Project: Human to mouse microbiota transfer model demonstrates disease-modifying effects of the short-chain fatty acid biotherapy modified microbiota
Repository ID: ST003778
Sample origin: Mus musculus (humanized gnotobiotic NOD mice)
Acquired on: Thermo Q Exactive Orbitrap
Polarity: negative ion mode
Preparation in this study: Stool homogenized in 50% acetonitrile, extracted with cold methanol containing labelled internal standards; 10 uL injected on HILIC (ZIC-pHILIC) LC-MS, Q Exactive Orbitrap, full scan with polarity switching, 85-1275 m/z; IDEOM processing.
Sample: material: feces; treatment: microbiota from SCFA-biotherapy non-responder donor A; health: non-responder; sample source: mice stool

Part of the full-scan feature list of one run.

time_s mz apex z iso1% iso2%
579 344.183 2.6e5 - - -
579 219.175 2.5e5 - - -
579 392.098 2.4e5 - - -
579 256.071 2.3e5 - - -
580 234.098 1.0e6 - - -
580 355.103 3.0e5 - - -
580 386.145 2.6e5 - - -
580 412.055 2.4e5 - - -
580 248.114 2.4e5 - - -
581 211.028 1.3e6 - - -
581 231.124 1.3e6 - - -
581 256.094 6.6e5 - - -
581 176.986 5.4e5 - - -
581 207.017 4.5e5 - - -
581 343.151 3.7e5 - - -
581 206.970 3.5e5 - - -
581 191.020 3.3e5 - - -
581 300.073 2.9e5 - - -
581 157.062 2.7e5 - - -
581 139.051 2.2e5 - - -
582 160.062 2.5e6 - - -
582 191.002 1.7e6 - - -
582 190.072 8.2e5 - - -
582 198.088 6.9e5 - - -
582 184.025 6.7e5 - - -
582 186.041 3.7e5 - - -
582 256.119 3.7e5 - - -
582 234.088 2.9e5 - - -
582 220.036 2.3e5 - - -
582 355.151 2.3e5 - - -
583 245.093 1.6e6 - - -
583 342.167 8.0e5 - - -
583 333.029 2.6e5 - - -
583 157.051 2.5e5 - - -
583 179.108 2.2e5 - - -
584 236.068 4.1e5 - - -
584 398.075 3.9e5 - - -
584 503.246 3.7e5 - - -
584 220.064 3.7e5 - - -
584 223.028 3.3e5 - - -
584 477.130 3.2e5 - - -
584 140.035 3.1e5 - - -
584 204.031 2.8e5 - - -
584 337.093 2.6e5 - - -
585 143.035 1.3e6 - - -
585 254.103 9.7e5 - - -
585 291.109 6.0e5 - - -
585 207.013 3.2e5 - - -
585 262.039 3.1e5 - - -
587 253.083 1.1e6 - - -
587 193.018 7.2e5 - - -
587 194.046 3.2e5 - - -
587 382.114 3.0e5 - - -
588 258.052 1.6e6 - - -
588 459.114 2.7e5 - - -
588 297.061 2.5e5 - - -
588 499.324 2.5e5 - - -
588 407.156 2.5e5 - - -
588 397.127 5.3e5 - - -
588 375.120 4.7e5 - - -
588 215.104 3.8e5 - - -
589 220.083 8.3e5 - - -
589 451.066 7.8e5 - - -
589 271.046 4.2e5 - - -
589 421.245 3.7e5 - - -
589 324.023 2.7e5 - - -
589 306.060 2.5e5 - - -
589 160.040 2.4e5 - - -
590 563.140 3.1e5 - - -
591 243.062 1.9e6 - - -
591 251.103 7.4e5 - - -
591 336.108 5.1e5 - - -
591 273.081 5.0e5 - - -
591 273.134 3.6e5 - - -
591 381.166 3.6e5 - - -
591 260.077 3.4e5 - - -
591 186.971 2.7e5 - - -
591 158.082 2.5e5 - - -
591 156.078 2.4e5 - - -
591 408.178 2.4e5 - - -
592 265.044 5.1e5 - - -
592 181.018 5.1e5 - - -
592 282.029 4.0e5 - - -
592 349.113 3.7e5 - - -
592 306.096 2.9e5 - - -
592 151.074 2.8e5 - - -
592 380.098 2.7e5 - - -
593 412.124 7.5e5 - - -
593 363.141 2.6e5 - - -
593 398.147 2.3e5 - - -
594 165.023 2.4e6 - - -
594 174.099 2.1e6 - - -
594 303.157 1.0e6 - - -
594 409.119 4.1e5 - - -
594 198.041 3.8e5 - - -
594 147.045 3.7e5 - - -
594 356.099 3.0e5 - - -
594 228.051 2.3e5 - - -
595 193.050 6.6e5 - - -
595 170.046 5.5e5 - - -
595 306.058 4.1e5 - - -
595 305.161 3.7e5 - - -
595 270.062 3.5e5 - - -
595 162.049 2.8e5 - - -
595 216.034 2.7e5 - - -
595 326.088 2.3e5 - - -
596 149.045 4.9e5 - - -
596 207.031 4.0e5 - - -
596 249.007 3.1e5 - - -
597 292.104 1.1e6 - - -
597 173.082 9.0e5 - - -
597 123.045 7.2e5 - - -
597 237.088 4.8e5 - - -
597 342.080 2.7e5 - - -
597 287.150 2.7e5 - - -
597 407.132 2.6e5 - - -
597 530.128 2.5e5 - - -
598 147.030 2.1e6 - - -
598 408.115 1.8e6 - - -
598 167.035 1.1e6 - - -
598 259.118 1.1e6 - - -
598 111.045 2.9e5 - - -
598 308.089 2.9e5 - - -
598 275.101 1.5e6 - - -
598 129.019 7.6e5 - - -
598 263.023 6.8e5 - - -
598 327.120 3.6e5 - - -
598 461.124 3.1e5 - - -
598 281.066 2.5e5 - - -
599 122.066 9.0e5 - - -
599 171.030 4.6e5 - - -
599 100.053 3.9e5 - - -
599 412.172 2.9e5 - - -
599 287.023 2.8e5 - - -
599 465.151 2.6e5 - - -
599 349.094 2.5e5 - - -
600 323.077 1.6e6 1 20 -
600 207.017 8.5e5 - - -
600 218.103 7.2e5 - - -
600 206.965 5.6e5 - - -
600 236.086 3.2e5 - - -
600 365.196 2.8e5 - - -
600 179.002 2.6e5 - - -
600 182.095 2.6e5 - - -
601 228.979 1.9e6 - - -
601 207.013 5.8e5 - - -
601 261.134 4.8e5 - - -
601 412.055 3.2e5 - - -
601 421.162 3.0e5 - - -
601 334.060 2.6e5 - - -
601 204.981 2.3e5 - - -
602 387.108 1.1e6 - - -
602 357.131 3.4e5 - - -
602 248.057 3.3e5 - - -
602 174.041 3.2e5 - - -
602 429.103 2.7e5 - - -
602 282.110 2.6e5 - - -
603 201.113 1.7e6 - - -
603 265.119 8.2e5 - - -
603 659.333 6.6e5 1 45 -
603 379.150 6.3e5 - - -
603 382.114 2.6e5 - - -
603 268.997 2.4e5 - - -
604 87.009 3.9e5 - - -
604 513.091 3.5e5 - - -
604 344.183 2.4e5 - - -
604 400.125 2.3e5 - - -
605 285.109 1.5e6 - - -
605 267.018 1.2e6 - - -
605 331.102 9.8e5 - - -
605 158.046 9.7e5 - - -
605 206.970 5.1e5 - - -
605 537.124 3.2e5 - - -
605 389.108 2.7e5 - - -
605 281.033 2.5e5 - - -
605 367.151 2.4e5 - - -
606 201.052 1.0e6 - - -
606 149.072 8.7e5 - - -
606 284.077 6.4e5 - - -
606 347.125 3.5e5 - - -
606 268.971 3.1e5 - - -
606 353.135 2.9e5 - - -
606 257.102 2.6e5 - - -
606 356.099 2.3e5 - - -
607 321.082 4.5e5 - - -
607 225.077 3.9e5 - - -
607 357.082 3.0e5 - - -
607 291.072 2.7e5 - - -
607 322.093 2.6e5 - - -
607 487.304 2.4e5 - - -
608 257.114 3.1e5 - - -
608 122.061 2.4e5 - - -
608 331.120 2.9e5 - - -
608 293.067 2.3e5 - - -
609 141.019 7.2e5 - - -
609 276.073 3.8e5 - - -
610 350.136 3.5e5 - - -
610 159.066 2.6e5 - - -
610 356.147 2.3e5 - - -
611 292.140 1.3e6 - - -
